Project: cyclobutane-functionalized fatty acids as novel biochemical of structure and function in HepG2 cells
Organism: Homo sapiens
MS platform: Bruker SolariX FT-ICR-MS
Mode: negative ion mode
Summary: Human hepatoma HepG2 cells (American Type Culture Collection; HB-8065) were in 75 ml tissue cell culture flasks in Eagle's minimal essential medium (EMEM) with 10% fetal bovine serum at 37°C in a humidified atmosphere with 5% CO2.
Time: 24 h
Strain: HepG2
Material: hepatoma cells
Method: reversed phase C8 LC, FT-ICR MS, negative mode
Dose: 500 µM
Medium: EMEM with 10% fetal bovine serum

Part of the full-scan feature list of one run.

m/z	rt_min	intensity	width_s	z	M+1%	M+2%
1038.748	27.71	2.3e5	22	-	-	-
995.759	27.71	1.9e5	28	-	-	-
694.620	27.73	8.9e5	9	1	58	11
802.540	27.74	5.9e5	94	-	-	-
239.521	27.74	3.5e5	9	-	-	-
1404.932	27.85	1.4e5	10	-	-	-
989.771	27.86	4.3e5	11	1	69	-
963.757	27.88	1.2e6	8	1	61	26
239.521	27.88	6.9e5	8	-	-	-
937.743	27.88	5.6e5	8	1	57	18
1656.215	27.88	2.0e5	16	-	-	-
997.775	27.88	2.0e5	31	-	-	-
929.694	27.88	1.5e5	7	-	-	-
959.712	27.88	1.4e5	11	-	-	-
981.722	27.89	2.2e6	18	1	70	37
955.708	27.89	1.1e6	18	1	66	33
327.266	27.89	1.4e5	16	3	68	-
1007.735	27.91	9.6e5	17	1	73	-
771.555	27.91	4.6e5	26	1	34	-
1010.736	27.92	3.1e5	11	-	-	-
1655.211	27.92	2.1e5	16	-	-	-
1657.220	27.92	2.0e5	15	-	-	-
1466.038	27.94	1.8e5	18	-	-	-
744.563	27.94	1.4e5	19	-	-	-
770.551	27.95	8.7e5	27	-	-	-
248.194	27.95	2.2e5	24	-	-	-
828.554	27.95	1.3e5	25	-	-	-
718.523	27.97	1.4e7	25	1	42	1
744.537	27.97	4.2e6	25	-	-	-
239.521	27.97	8.9e5	10	3	41	-
1438.014	27.97	5.8e5	19	1	99	47
874.503	27.97	1.6e5	9	-	-	-
1464.033	27.98	3.9e5	19	1	107	-
359.277	27.98	2.0e5	25	2	52	-
1682.225	27.98	1.7e5	16	1	63	-
745.540	28.01	1.9e6	26	1	27	-
744.520	28.01	3.4e5	24	1	45	-
1009.735	28.01	3.2e5	18	-	-	-
718.490	28.01	2.6e5	16	-	-	-
786.507	28.01	1.8e5	29	-	-	-
239.522	28.03	8.4e5	6	3	43	-
1621.248	28.03	3.5e5	20	-	-	-
1623.256	28.04	2.0e5	11	-	-	-
975.783	28.05	3.5e5	19	-	-	-
1396.281	28.05	2.1e5	9	1	108	80
1649.277	28.05	1.7e5	7	-	-	-
947.763	28.07	3.0e6	21	1	62	23
973.777	28.07	1.4e6	21	-	-	-
315.945	28.07	1.8e5	20	-	-	-
921.749	28.08	1.3e6	20	1	80	21
1595.231	28.08	1.5e5	17	1	93	-
239.522	28.10	6.6e5	4	-	-	-
1647.267	28.10	2.7e5	17	-	-	-
781.515	28.10	1.5e5	31	-	-	-
1622.251	28.11	2.9e5	14	-	-	-
1000.793	28.11	1.3e5	13	-	-	-
864.462	28.14	1.9e6	9	1	46	13
671.068	28.14	1.4e5	43	-	-	-
239.522	28.16	5.6e5	3	-	-	-
721.532	28.16	2.9e5	27	-	-	-
999.790	28.22	1.9e5	25	-	-	-
992.791	28.22	1.4e5	10	-	-	-
796.566	28.22	1.3e5	37	-	-	-
974.780	28.23	9.8e5	22	-	-	-
1009.751	28.23	5.2e5	10	1	60	35
966.775	28.23	1.7e5	7	-	-	-
1036.768	28.23	1.5e5	8	-	-	-
1035.765	28.23	1.4e5	12	-	-	-
961.777	28.25	1.9e5	8	-	-	-
948.738	28.25	1.5e5	6	-	-	-
991.786	28.26	1.9e5	12	-	-	-
965.775	28.26	1.6e5	14	-	-	-
983.738	28.28	4.3e5	12	1	72	-
1001.806	28.32	1.6e5	14	-	-	-
1471.293	28.37	2.2e5	4	1	80	58
904.698	28.38	1.5e5	11	-	-	-
1470.295	28.40	1.5e5	5	-	-	-
887.746	28.46	1.9e5	13	-	-	-
887.709	28.52	5.8e6	14	1	63	21
295.924	28.53	3.6e5	13	3	59	-
892.492	28.62	4.9e5	5	1	75	-
975.792	28.62	4.4e5	7	1	58	32
719.526	28.62	2.2e5	19	-	-	-
949.778	28.64	4.7e5	7	1	70	33
1001.805	28.65	1.5e5	11	-	-	-
994.723	28.65	1.4e5	4	-	-	-
901.723	28.70	2.7e5	7	1	58	-
1545.307	28.70	1.4e5	4	-	-	-
875.709	28.71	2.8e5	7	1	59	-
849.695	28.71	2.0e5	6	-	-	-
744.537	28.71	1.3e5	28	-	-	-
826.538	28.76	1.4e5	36	-	-	-
1003.822	28.88	1.7e5	19	-	-	-
920.521	28.91	6.2e5	9	1	43	-
929.753	28.97	2.5e5	13	1	80	-
903.739	29.01	5.6e5	9	1	74	-
877.725	29.04	3.5e5	9	1	67	-
948.551	29.27	4.9e5	10	1	60	-
931.768	29.28	2.0e5	9	1	78	-
905.755	29.31	2.2e5	8	1	51	-
1290.971	29.40	1.6e5	15	1	60	-
1227.983	29.43	1.8e5	15	1	83	-
1201.968	29.49	1.4e5	9	-	-	-
976.580	29.58	5.0e5	10	1	52	22
1256.010	29.61	2.4e5	21	-	-	-
827.082	29.64	1.3e5	5	-	-	-
1229.997	29.66	1.9e5	20	-	-	-
1257.013	29.72	2.0e5	14	1	62	-
1231.000	29.73	2.3e5	15	-	-	-
1211.952	29.75	2.1e5	8	1	94	-
1004.609	29.88	3.3e5	13	1	53	-
719.526	30.11	1.3e5	30	-	-	-
747.548	30.17	3.7e5	143	-	-	-
1032.640	30.21	1.7e5	16	1	67	-
751.514	30.85	1.4e5	25	-	-	-
828.554	30.87	1.4e5	47	-	-	-
772.567	31.14	1.4e5	59	-	-	-
671.067	31.57	1.4e5	21	-	-	-
828.554	31.75	2.0e5	8	-	-	-
748.551	32.24	1.9e5	33	-	-	-
827.083	32.60	1.6e5	6	-	-	-
751.514	32.84	1.6e5	58	-	-	-
778.531	32.99	1.7e5	109	-	-	-
751.514	34.32	1.6e5	61	-	-	-
827.082	34.47	1.3e5	53	-	-	-
777.529	34.71	5.2e5	560	-	-	-
829.557	34.99	1.4e5	43	-	-	-
793.515	35.03	1.8e5	168	-	-	-
751.514	35.14	1.6e5	39	-	-	-
806.571	35.75	1.8e5	31	-	-	-
750.511	36.11	3.3e5	41	-	-	-
827.082	36.30	1.4e5	64	-	-	-
829.557	36.33	1.6e5	107	-	-	-
748.551	36.66	1.6e5	21	-	-	-
671.067	36.84	1.4e5	70	-	-	-
748.551	37.68	1.4e5	33	-	-	-
844.509	37.75	1.4e5	77	-	-	-
793.515	37.83	1.5e5	24	-	-	-
751.514	38.74	1.6e5	62	-	-	-
748.551	39.01	1.5e5	35	-	-	-
671.068	39.28	1.7e5	15	-	-	-
751.514	39.38	1.8e5	18	-	-	-
751.514	39.87	1.3e5	90	-	-	-
748.551	40.26	1.5e5	24	-	-	-
806.571	40.55	1.3e5	27	-	-	-
827.082	40.75	1.4e5	99	-	-	-
748.551	41.08	1.5e5	21	-	-	-
844.509	41.14	1.7e5	205	-	-	-
806.571	41.29	1.3e5	21	-	-	-
1449.909	41.31	1.7e5	19	-	-	-
1424.899	41.71	2.4e5	49	-	-	-
1423.896	41.90	2.2e5	65	-	-	-
778.532	42.14	1.3e5	81	-	-	-
1397.883	42.22	2.8e5	60	-	-	-
827.082	42.41	1.3e5	48	-	-	-
1398.887	42.43	2.4e5	30	-	-	-
671.067	42.50	1.4e5	135	-	-	-
1372.875	42.61	1.5e5	15	-	-	-
1371.873	42.83	1.7e5	10	-	-	-
1423.898	43.04	1.4e5	9	-	-	-
1371.872	43.11	1.5e5	24	-	-	-
804.546	43.13	1.3e5	19	-	-	-
1372.875	43.32	1.4e5	21	-	-	-
827.083	43.91	1.3e5	67	-	-	-
1397.883	43.95	1.3e5	14	-	-	-
748.551	44.13	1.4e5	16	-	-	-
854.568	44.21	1.3e5	16	-	-	-
804.546	44.38	1.5e5	17	-	-	-
844.509	44.40	1.7e5	53	-	-	-
1399.898	44.49	1.4e5	11	-	-	-
854.569	45.04	1.5e5	34	-	-	-
1451.927	45.06	1.8e5	89	-	-	-
671.067	45.40	1.4e5	94	-	-	-
1427.918	45.44	1.7e5	82	-	-	-
1451.927	45.77	1.7e5	30	-	-	-
1425.911	45.79	3.6e5	130	-	-	-
1452.928	45.82	1.5e5	12	-	-	-
1426.914	45.83	3.0e5	26	-	-	-
844.509	45.88	1.4e5	98	-	-	-
1401.910	46.03	1.5e5	5	-	-	-
778.531	46.16	1.4e5	30	-	-	-
1399.899	46.25	2.5e5	59	-	-	-
671.068	46.31	1.5e5	47	-	-	-
1451.932	46.39	1.3e5	7	-	-	-
1400.903	46.56	2.7e5	99	-	-	-
671.067	46.61	1.7e5	7	-	-	-
827.082	46.74	1.7e5	97	-	-	-
854.568	46.89	1.4e5	33	-	-	-
747.548	48.13	1.7e5	74	-	-	-
854.568	48.28	1.6e5	47	-	-	-
1426.915	48.34	1.5e5	18	-	-	-
1425.911	48.42	1.4e5	26	-	-	-
855.572	48.69	1.4e5	8	-	-	-
1425.915	48.95	1.4e5	5	-	-	-
1400.901	49.03	1.3e5	10	-	-	-
1399.897	49.16	1.4e5	7	-	-	-
827.082	49.58	1.5e5	105	-	-	-
1454.945	50.15	1.6e5	25	-	-	-
1428.933	50.15	1.3e5	13	-	-	-
1453.941	50.34	1.5e5	18	-	-	-
1428.927	50.36	1.8e5	9	-	-	-
857.651	50.73	1.4e5	13	-	-	-
1454.945	51.08	1.6e5	19	-	-	-
1427.926	51.14	3.4e5	30	1	74	45
1453.943	51.15	2.0e5	38	-	-	-
844.509	51.17	3.9e5	25	-	-	-
870.523	51.17	2.7e5	28	-	-	-
747.548	51.21	3.7e5	45	-	-	-
871.527	51.22	1.6e5	36	-	-	-
776.525	51.25	2.0e6	47	-	-	-
845.513	51.25	1.9e5	22	-	-	-
804.546	51.27	2.2e5	27	-	-	-
828.554	51.30	1.4e6	42	-	-	-
896.537	51.30	1.7e5	49	-	-	-
777.529	51.31	1.1e6	40	-	-	-
750.511	51.31	6.0e5	45	1	43	-
854.568	51.31	4.7e5	44	-	-	-
671.067	51.31	1.6e5	95	-	-	-
938.506	51.31	1.5e5	22	-	-	-
802.540	51.33	1.5e6	48	-	-	-
912.493	51.34	1.8e5	22	-	-	-
776.507	51.37	1.8e5	37	-	-	-
803.543	51.42	7.6e5	44	-	-	-
829.557	51.42	7.1e5	43	-	-	-
776.544	51.42	1.5e5	39	-	-	-
802.520	51.42	1.3e5	13	-	-	-
806.571	51.43	3.1e5	30	1	53	-
778.532	51.43	3.0e5	29	-	-	-
855.571	51.46	2.9e5	39	1	41	-
857.651	51.46	2.5e5	37	-	-	-
748.551	51.46	1.9e5	42	-	-	-
749.564	51.49	2.3e5	42	-	-	-
858.655	51.54	1.5e5	41	-	-	-
981.098	51.55	1.7e5	31	-	-	-
830.560	51.58	2.3e5	33	-	-	-
750.568	51.63	1.6e5	9	-	-	-
792.520	51.66	7.2e5	24	1	49	-
794.526	51.75	1.3e5	15	-	-	-
827.083	51.87	2.3e5	45	-	-	-
194.927	51.90	1.8e5	10	-	-	-
981.098	52.17	1.3e5	47	-	-	-
981.098	52.87	1.7e5	16	-	-	-
981.097	54.12	1.4e5	20	-	-	-
671.067	56.52	1.4e5	81	-	-	-
981.098	57.25	1.3e5	14	-	-	-
